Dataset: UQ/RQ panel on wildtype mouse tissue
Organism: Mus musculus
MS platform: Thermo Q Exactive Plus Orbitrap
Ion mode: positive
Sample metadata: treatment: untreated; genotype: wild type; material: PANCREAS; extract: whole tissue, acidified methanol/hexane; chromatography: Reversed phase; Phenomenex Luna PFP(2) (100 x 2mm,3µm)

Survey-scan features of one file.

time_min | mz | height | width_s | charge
5.12 | 863.749 | 4.2e4 | 4 | -
5.12 | 729.546 | 3.5e4 | 7 | -
5.12 | 708.620 | 3.1e4 | 4 | 1
5.12 | 922.752 | 2.3e4 | 8 | -
5.12 | 713.571 | 2.3e4 | 6 | -
5.12 | 635.559 | 1.7e4 | 4 | -
5.13 | 723.516 | 1.9e4 | 7 | -
5.14 | 928.743 | 2.3e4 | 5 | -
5.14 | 761.601 | 2.2e4 | 12 | -
5.14 | 716.545 | 2.2e4 | 37 | -
5.14 | 898.765 | 1.8e4 | 5 | -
5.14 | 688.649 | 1.7e4 | 4 | -
5.14 | 748.540 | 1.6e4 | 14 | -
5.17 | 827.723 | 3.9e4 | 10 | -
5.17 | 880.768 | 3.7e4 | 9 | -
5.17 | 703.530 | 3.5e4 | 6 | -
5.17 | 687.551 | 3.0e4 | 4 | -
5.17 | 682.601 | 2.5e4 | 4 | 1
5.17 | 981.281 | 2.3e4 | 36 | -
5.17 | 966.777 | 1.7e4 | 4 | -
5.17 | 930.745 | 1.7e4 | 6 | -
5.18 | 907.667 | 4.9e4 | 7 | -
5.18 | 879.762 | 3.7e4 | 4 | -
5.18 | 881.656 | 3.2e4 | 5 | -
5.18 | 813.661 | 3.0e4 | 10 | -
5.18 | 703.540 | 2.9e4 | 10 | -
5.18 | 688.524 | 2.4e4 | 18 | -
5.19 | 824.658 | 2.8e4 | 6 | -
5.19 | 825.666 | 2.7e4 | 7 | -
5.19 | 611.354 | 1.8e4 | 60 | -
5.19 | 763.613 | 1.6e4 | 4 | -
5.20 | 931.688 | 2.2e4 | 7 | -
5.20 | 828.726 | 2.0e4 | 4 | -
5.21 | 939.773 | 3.7e4 | 15 | 1
5.21 | 814.658 | 2.9e4 | 13 | -
5.21 | 808.712 | 2.2e4 | 9 | 1
5.21 | 751.538 | 2.0e4 | 4 | -
5.22 | 953.731 | 1.7e4 | 3 | -
5.23 | 927.708 | 3.0e4 | 7 | -
5.24 | 932.805 | 3.5e4 | 6 | -
5.24 | 731.423 | 2.3e4 | 6 | -
5.24 | 929.728 | 2.2e4 | 8 | -
5.24 | 872.751 | 1.9e4 | 8 | -
5.24 | 686.536 | 1.6e4 | 7 | -
5.25 | 662.646 | 5.1e4 | 8 | -
5.25 | 644.626 | 4.3e4 | 6 | 1
5.25 | 938.772 | 4.1e4 | 12 | -
5.25 | 876.767 | 3.7e4 | 7 | 1
5.25 | 663.633 | 3.0e4 | 9 | -
5.25 | 889.767 | 2.5e4 | 6 | -
5.25 | 850.743 | 2.4e4 | 10 | -
5.25 | 980.278 | 2.3e4 | 31 | -
5.25 | 904.775 | 2.0e4 | 9 | -
5.25 | 858.684 | 1.8e4 | 12 | -
5.25 | 790.628 | 1.7e4 | 12 | -
5.25 | 947.719 | 1.6e4 | 10 | -
5.26 | 943.748 | 4.9e4 | 8 | 1
5.26 | 970.766 | 2.2e4 | 13 | -
5.26 | 982.276 | 2.1e4 | 23 | -
5.26 | 857.670 | 2.0e4 | 2 | -
5.27 | 879.741 | 1.9e4 | 9 | -
5.27 | 658.611 | 1.8e4 | 4 | -
5.27 | 767.525 | 1.8e4 | 9 | -
5.29 | 874.767 | 2.6e4 | 10 | -
5.29 | 983.279 | 1.7e4 | 37 | -
5.30 | 897.746 | 5.1e4 | 10 | -
5.30 | 666.695 | 2.6e4 | 13 | -
5.30 | 750.526 | 2.4e4 | 32 | -
5.30 | 679.477 | 2.1e4 | 28 | -
5.30 | 677.472 | 1.6e4 | 11 | -
5.30 | 611.624 | 1.6e4 | 6 | -
5.31 | 617.589 | 4.2e4 | 12 | -
5.31 | 859.689 | 2.8e4 | 17 | -
5.31 | 829.740 | 2.5e4 | 9 | 1
5.31 | 847.756 | 2.5e4 | 6 | -
5.31 | 822.730 | 1.8e4 | 8 | -
5.31 | 821.733 | 1.6e4 | 4 | -
5.32 | 866.763 | 5.3e4 | 4 | -
5.32 | 814.674 | 2.5e4 | 2 | -
5.32 | 848.758 | 2.4e4 | 8 | -
5.32 | 753.539 | 2.1e4 | 3 | 1
5.32 | 649.632 | 1.9e4 | 7 | -
5.33 | 774.437 | 5.1e4 | 4 | -
5.33 | 839.749 | 3.5e4 | 7 | -
5.33 | 936.729 | 2.9e4 | 8 | -
5.33 | 881.754 | 2.6e4 | 6 | -
5.33 | 632.553 | 2.3e4 | 4 | -
5.33 | 873.766 | 2.0e4 | 3 | -
5.33 | 693.458 | 1.8e4 | 15 | -
5.33 | 809.582 | 1.7e4 | 27 | -
5.34 | 644.497 | 3.2e4 | 309 | -
5.34 | 810.585 | 3.2e4 | 67 | -
5.34 | 601.529 | 2.8e4 | 7 | -
5.34 | 771.566 | 2.2e4 | 13 | -
5.34 | 875.467 | 1.8e4 | 74 | -
5.34 | 704.517 | 1.7e4 | 63 | 1
5.34 | 757.579 | 1.7e4 | 10 | -
5.35 | 672.525 | 2.4e4 | 39 | 1
5.35 | 729.553 | 1.7e4 | 2 | -
5.35 | 751.526 | 1.7e4 | 34 | -
5.36 | 732.551 | 2.7e4 | 41 | -
5.37 | 940.813 | 3.3e4 | 4 | -
5.37 | 840.706 | 3.0e4 | 10 | -
5.37 | 730.562 | 2.4e4 | 28 | -
5.37 | 731.551 | 2.2e4 | 9 | -
5.37 | 611.615 | 1.7e4 | 8 | -
5.38 | 942.796 | 3.5e4 | 7 | -
5.38 | 861.763 | 2.6e4 | 3 | -
5.38 | 702.540 | 2.4e4 | 60 | -
5.38 | 761.599 | 2.2e4 | 10 | -
5.39 | 658.647 | 3.9e4 | 7 | 1
5.39 | 933.684 | 3.7e4 | 10 | 1
5.39 | 762.603 | 3.2e4 | 58 | -
5.39 | 862.485 | 2.2e4 | 18 | -
5.39 | 649.432 | 1.8e4 | 13 | -
5.39 | 734.565 | 1.6e4 | 28 | -
5.40 | 610.611 | 3.1e4 | 11 | -
5.40 | 792.551 | 2.6e4 | 31 | -
5.40 | 723.507 | 2.2e4 | 18 | -
5.40 | 614.489 | 2.1e4 | 46 | -
5.41 | 600.469 | 3.3e4 | 51 | -
5.41 | 745.560 | 3.2e4 | 35 | -
5.41 | 944.793 | 2.5e4 | 4 | -
5.41 | 771.579 | 1.8e4 | 46 | -
5.41 | 769.556 | 1.6e4 | 56 | -
5.42 | 722.488 | 3.4e4 | 4 | -
5.42 | 775.571 | 1.9e4 | 47 | -
5.42 | 748.544 | 1.8e4 | 6 | -
5.42 | 776.565 | 1.8e4 | 6 | -
5.43 | 858.665 | 3.3e4 | 15 | -
5.43 | 743.544 | 3.2e4 | 8 | -
5.43 | 989.701 | 2.8e4 | 5 | -
5.43 | 968.796 | 2.7e4 | 10 | -
5.43 | 742.543 | 2.7e4 | 7 | -
5.43 | 731.414 | 2.5e4 | 15 | -
5.43 | 969.787 | 2.5e4 | 7 | 1
5.43 | 796.526 | 2.5e4 | 5 | -
5.43 | 879.588 | 2.0e4 | 9 | -
5.43 | 801.476 | 1.8e4 | 7 | -
5.43 | 747.513 | 1.8e4 | 5 | -
5.44 | 973.733 | 2.5e4 | 4 | 1
5.44 | 824.599 | 2.3e4 | 5 | 1
5.45 | 753.572 | 5.3e4 | 9 | 1
5.45 | 737.554 | 3.2e4 | 41 | -
5.45 | 930.797 | 2.2e4 | 7 | -
5.45 | 967.659 | 1.8e4 | 6 | -
5.46 | 866.732 | 3.4e4 | 3 | -
5.46 | 887.647 | 3.2e4 | 6 | -
5.48 | 924.724 | 4.8e4 | 4 | 1
5.48 | 746.549 | 2.1e4 | 5 | -
5.48 | 792.558 | 1.8e4 | 5 | -
5.48 | 748.541 | 1.7e4 | 44 | -
5.49 | 857.676 | 2.9e4 | 2 | 1
5.49 | 899.691 | 2.5e4 | 3 | -
5.49 | 951.701 | 2.1e4 | 6 | -
5.49 | 926.702 | 1.6e4 | 5 | -
5.50 | 878.767 | 3.1e4 | 6 | -
5.50 | 904.788 | 2.9e4 | 8 | -
5.50 | 600.472 | 2.4e4 | 22 | -
5.50 | 967.671 | 2.3e4 | 9 | -
5.50 | 853.740 | 1.6e4 | 9 | -
5.51 | 635.464 | 1.7e4 | 10 | -
5.52 | 645.495 | 1.8e4 | 25 | -
5.52 | 742.560 | 1.7e4 | 3 | -
5.53 | 791.542 | 1.6e4 | 4 | -
5.55 | 716.430 | 1.6e4 | 7 | -
5.56 | 717.432 | 2.6e4 | 4 | 1
5.56 | 814.657 | 2.4e4 | 4 | -
5.57 | 834.582 | 3.6e4 | 5 | 1
5.57 | 881.730 | 3.1e4 | 7 | -
5.57 | 837.628 | 2.9e4 | 6 | 1
5.57 | 816.719 | 2.6e4 | 5 | -
5.57 | 814.647 | 2.5e4 | 20 | 1
5.57 | 817.607 | 2.4e4 | 4 | 1
5.57 | 811.610 | 2.3e4 | 6 | -
5.57 | 679.482 | 2.2e4 | 15 | -
5.57 | 821.668 | 2.0e4 | 4 | -
5.57 | 839.646 | 1.7e4 | 6 | -
5.59 | 848.672 | 2.7e4 | 6 | -
5.59 | 975.744 | 2.2e4 | 7 | 1
5.60 | 970.795 | 3.1e4 | 6 | 1
5.60 | 865.655 | 2.7e4 | 7 | -
5.60 | 877.743 | 2.2e4 | 4 | -
5.61 | 887.711 | 4.2e4 | 15 | -
5.61 | 615.585 | 4.1e4 | 38 | -
5.61 | 933.681 | 2.6e4 | 4 | -
5.61 | 811.615 | 2.5e4 | 7 | -
5.61 | 785.595 | 2.4e4 | 7 | -
5.61 | 991.718 | 2.3e4 | 6 | 1
5.61 | 716.553 | 2.0e4 | 179 | -
5.61 | 761.602 | 1.9e4 | 18 | -
5.61 | 786.612 | 1.7e4 | 5 | 1
5.61 | 649.439 | 1.7e4 | 14 | -
5.61 | 677.482 | 1.6e4 | 6 | -
5.62 | 774.447 | 4.2e4 | 20 | -
5.62 | 867.781 | 4.0e4 | 3 | -
5.62 | 939.752 | 3.1e4 | 3 | -
5.62 | 907.665 | 2.6e4 | 8 | -
5.62 | 794.588 | 1.6e4 | 12 | -
5.63 | 753.566 | 1.9e4 | 4 | -
5.64 | 610.610 | 3.1e4 | 20 | 1
5.64 | 839.664 | 2.0e4 | 7 | -
5.65 | 967.694 | 3.1e4 | 5 | -
5.65 | 688.523 | 2.5e4 | 193 | -
5.65 | 850.758 | 1.6e4 | 12 | -
5.66 | 752.521 | 4.8e4 | 106 | -
5.66 | 646.656 | 3.2e4 | 4 | 1
5.66 | 631.641 | 2.4e4 | 14 | -
5.66 | 862.484 | 2.1e4 | 23 | -
5.66 | 879.610 | 2.0e4 | 4 | -
5.67 | 664.657 | 5.3e4 | 7 | 1
5.67 | 914.774 | 5.1e4 | 15 | -
5.67 | 621.444 | 3.0e4 | 10 | -
5.67 | 845.735 | 2.7e4 | 7 | 1
5.68 | 601.529 | 2.8e4 | 6 | -
5.68 | 968.696 | 2.3e4 | 7 | -
5.69 | 883.666 | 2.8e4 | 11 | 1
5.70 | 867.694 | 5.0e4 | 9 | -
5.70 | 889.788 | 2.8e4 | 4 | -
5.70 | 793.572 | 1.6e4 | 15 | -
5.71 | 687.392 | 2.9e4 | 54 | -
5.71 | 621.432 | 2.9e4 | 4 | -
5.71 | 796.525 | 2.2e4 | 7 | -
5.71 | 792.551 | 2.1e4 | 11 | -
5.73 | 731.408 | 2.2e4 | 18 | -
5.73 | 750.527 | 1.9e4 | 87 | -
5.77 | 764.520 | 4.0e4 | 76 | 1
5.77 | 723.516 | 2.1e4 | 12 | -
5.78 | 889.666 | 4.4e4 | 12 | -
5.78 | 919.827 | 2.0e4 | 3 | -
5.78 | 785.586 | 2.0e4 | 31 | -
5.78 | 623.504 | 1.9e4 | 14 | -
5.78 | 699.408 | 1.8e4 | 27 | -
5.78 | 619.427 | 1.6e4 | 16 | -
5.79 | 937.733 | 4.3e4 | 17 | 1
5.79 | 914.738 | 2.0e4 | 9 | -
5.81 | 679.483 | 2.0e4 | 34 | -
5.81 | 610.514 | 1.8e4 | 6 | 1
5.81 | 614.488 | 1.7e4 | 12 | -
5.82 | 944.693 | 2.7e4 | 7 | -
5.84 | 983.680 | 1.8e4 | 10 | 1
5.85 | 746.566 | 1.6e4 | 11 | -
5.85 | 648.419 | 1.6e4 | 2 | -
5.87 | 621.430 | 3.2e4 | 5 | -
5.87 | 631.637 | 3.2e4 | 12 | -
5.87 | 907.652 | 3.1e4 | 15 | -
5.87 | 649.426 | 2.7e4 | 19 | -
5.87 | 731.422 | 2.5e4 | 20 | -
5.87 | 796.526 | 2.5e4 | 36 | -
5.87 | 626.398 | 2.4e4 | 15 | -
5.87 | 835.566 | 2.4e4 | 16 | 1
5.87 | 931.700 | 2.1e4 | 29 | -
5.87 | 732.549 | 2.0e4 | 15 | -
5.87 | 929.716 | 1.8e4 | 3 | -
5.87 | 648.631 | 1.7e4 | 26 | -
5.87 | 707.473 | 1.6e4 | 4 | -
5.88 | 774.437 | 4.6e4 | 9 | -
5.88 | 841.666 | 2.4e4 | 4 | -
5.88 | 884.713 | 2.0e4 | 6 | -
5.88 | 622.405 | 1.8e4 | 6 | -
5.88 | 858.668 | 1.6e4 | 18 | -
5.89 | 648.408 | 2.7e4 | 8 | -
5.89 | 862.678 | 1.7e4 | 3 | -
5.90 | 775.431 | 1.7e4 | 6 | -
5.91 | 879.758 | 2.3e4 | 10 | 1
5.91 | 674.423 | 2.1e4 | 8 | 1
5.91 | 750.519 | 1.6e4 | 4 | -
5.92 | 660.668 | 3.8e4 | 7 | 1
5.92 | 678.677 | 3.4e4 | 9 | 1
5.92 | 933.673 | 2.9e4 | 12 | -
5.92 | 600.488 | 2.5e4 | 4 | -
5.92 | 868.694 | 2.2e4 | 10 | -
5.92 | 879.767 | 2.2e4 | 6 | 1
5.92 | 723.510 | 2.0e4 | 53 | -
5.92 | 808.567 | 1.6e4 | 2 | -
5.94 | 797.668 | 2.9e4 | 5 | 1
5.94 | 936.715 | 2.9e4 | 14 | -
5.94 | 813.640 | 2.8e4 | 9 | -
5.94 | 792.712 | 2.4e4 | 5 | 1
5.94 | 601.527 | 2.3e4 | 4 | -
5.94 | 959.689 | 2.3e4 | 15 | 1
5.94 | 767.533 | 1.6e4 | 58 | -
5.95 | 774.448 | 3.5e4 | 4 | -
5.95 | 890.802 | 2.2e4 | 9 | -
5.95 | 862.482 | 2.0e4 | 2 | -
5.95 | 794.653 | 1.7e4 | 8 | -
5.96 | 731.408 | 1.7e4 | 5 | -
5.97 | 921.738 | 4.3e4 | 15 | -
5.97 | 935.703 | 3.0e4 | 18 | -
5.97 | 814.650 | 2.7e4 | 10 | -
5.97 | 771.652 | 2.3e4 | 6 | -
5.97 | 923.216 | 1.9e4 | 10 | -
5.97 | 936.224 | 1.7e4 | 9 | -
5.97 | 790.616 | 1.6e4 | 13 | -
5.98 | 867.680 | 5.2e4 | 12 | -
5.98 | 853.736 | 3.2e4 | 10 | 1
5.99 | 774.446 | 4.3e4 | 60 | -
5.99 | 665.464 | 4.0e4 | 240 | -
5.99 | 779.152 | 3.7e4 | 6 | 1
5.99 | 818.462 | 3.6e4 | 52 | -
5.99 | 933.678 | 3.5e4 | 13 | 1
5.99 | 757.456 | 2.8e4 | 86 | -
5.99 | 883.687 | 2.8e4 | 13 | 1
5.99 | 610.607 | 2.6e4 | 6 | -
5.99 | 915.709 | 2.4e4 | 17 | -
5.99 | 835.571 | 2.2e4 | 17 | 1
5.99 | 635.460 | 2.1e4 | 93 | -
5.99 | 772.654 | 2.0e4 | 5 | -
5.99 | 605.414 | 2.0e4 | 33 | -
5.99 | 693.461 | 2.0e4 | 16 | -
5.99 | 879.584 | 1.8e4 | 6 | -
5.99 | 677.472 | 1.7e4 | 30 | -
6.00 | 768.548 | 2.1e4 | 23 | -
6.01 | 861.475 | 3.4e4 | 43 | -
6.01 | 791.543 | 2.0e4 | 47 | -
6.01 | 681.498 | 1.9e4 | 5 | -
6.01 | 793.568 | 1.6e4 | 27 | -
6.01 | 863.624 | 1.6e4 | 4 | -
6.02 | 941.735 | 1.7e4 | 4 | -
6.03 | 939.746 | 2.7e4 | 24 | -
6.04 | 955.752 | 2.2e4 | 7 | -
6.05 | 971.742 | 1.7e4 | 7 | -
6.06 | 893.681 | 3.9e4 | 9 | -
6.06 | 940.750 | 2.0e4 | 13 | -
6.06 | 750.521 | 1.6e4 | 4 | -
6.07 | 746.561 | 1.6e4 | 4 | -
6.08 | 792.550 | 1.7e4 | 10 | 1
6.09 | 731.408 | 1.8e4 | 19 | -
6.10 | 613.606 | 3.0e4 | 4 | -
6.11 | 613.616 | 4.0e4 | 42 | -
6.11 | 905.706 | 3.3e4 | 6 | -
6.11 | 892.816 | 2.6e4 | 9 | -
6.11 | 780.545 | 2.0e4 | 9 | -
6.11 | 912.711 | 2.0e4 | 8 | -
6.11 | 638.593 | 1.7e4 | 5 | -
6.12 | 933.688 | 2.1e4 | 6 | -
6.12 | 914.740 | 1.8e4 | 10 | -
6.13 | 899.775 | 3.9e4 | 9 | -
6.13 | 905.719 | 3.0e4 | 7 | -
6.13 | 884.762 | 2.2e4 | 7 | -
6.13 | 910.701 | 2.0e4 | 15 | -
6.13 | 626.585 | 1.9e4 | 13 | 1
6.13 | 731.425 | 1.9e4 | 9 | -
6.13 | 775.433 | 1.8e4 | 7 | -
6.14 | 889.729 | 3.1e4 | 7 | -
6.14 | 865.681 | 2.9e4 | 6 | -
6.14 | 906.701 | 2.5e4 | 5 | -
6.14 | 920.688 | 1.9e4 | 5 | -
6.14 | 837.700 | 1.8e4 | 5 | 1
6.15 | 880.704 | 3.2e4 | 5 | -
6.15 | 861.499 | 2.9e4 | 16 | -
6.15 | 907.670 | 2.8e4 | 12 | -
6.15 | 853.667 | 2.8e4 | 3 | -
6.15 | 864.711 | 2.7e4 | 6 | -
6.15 | 626.401 | 2.1e4 | 64 | -
6.16 | 863.725 | 3.5e4 | 6 | -
6.16 | 636.591 | 2.6e4 | 14 | -
6.16 | 858.773 | 2.4e4 | 7 | 1
6.17 | 810.564 | 1.9e4 | 19 | -
6.19 | 666.606 | 3.3e4 | 15 | -
6.19 | 737.552 | 3.0e4 | 20 | -
6.20 | 694.634 | 2.9e4 | 10 | 1
6.20 | 670.624 | 2.3e4 | 13 | -
6.20 | 732.554 | 1.8e4 | 29 | -
6.20 | 658.514 | 1.8e4 | 12 | -
6.21 | 600.472 | 2.2e4 | 22 | -
6.21 | 808.579 | 1.7e4 | 12 | -
6.21 | 746.559 | 1.6e4 | 30 | -
6.22 | 654.609 | 2.8e4 | 12 | -
6.22 | 626.577 | 1.9e4 | 6 | -
6.23 | 930.741 | 2.0e4 | 19 | -
6.23 | 871.744 | 1.7e4 | 6 | -
6.23 | 623.504 | 1.7e4 | 15 | 1
6.27 | 631.637 | 2.1e4 | 23 | -
6.27 | 643.363 | 2.0e4 | 6 | -
6.28 | 643.368 | 1.9e4 | 9 | -
6.30 | 938.239 | 2.0e4 | 11 | 2
6.30 | 926.803 | 2.0e4 | 14 | -
6.30 | 676.445 | 1.8e4 | 10 | -
6.31 | 621.442 | 3.2e4 | 63 | -
6.31 | 650.434 | 2.3e4 | 15 | -
6.31 | 925.232 | 2.0e4 | 12 | -
6.31 | 642.507 | 1.7e4 | 51 | -
6.33 | 855.755 | 2.4e4 | 8 | -
6.33 | 753.507 | 1.8e4 | 11 | -
6.33 | 881.780 | 1.6e4 | 7 | -
6.36 | 855.747 | 2.6e4 | 6 | 1
6.36 | 649.435 | 2.0e4 | 19 | -
6.36 | 702.537 | 1.9e4 | 56 | -
6.36 | 686.540 | 1.8e4 | 177 | -
6.36 | 626.396 | 1.7e4 | 6 | -
6.36 | 880.741 | 1.7e4 | 11 | -
6.36 | 732.547 | 1.7e4 | 5 | -
6.37 | 731.424 | 1.7e4 | 5 | -
6.38 | 842.676 | 4.6e4 | 9 | -
6.38 | 826.703 | 4.3e4 | 8 | -
6.38 | 616.465 | 2.1e4 | 240 | -
6.38 | 892.701 | 1.6e4 | 12 | -
6.41 | 843.683 | 2.3e4 | 7 | 1
6.41 | 913.716 | 1.9e4 | 10 | -
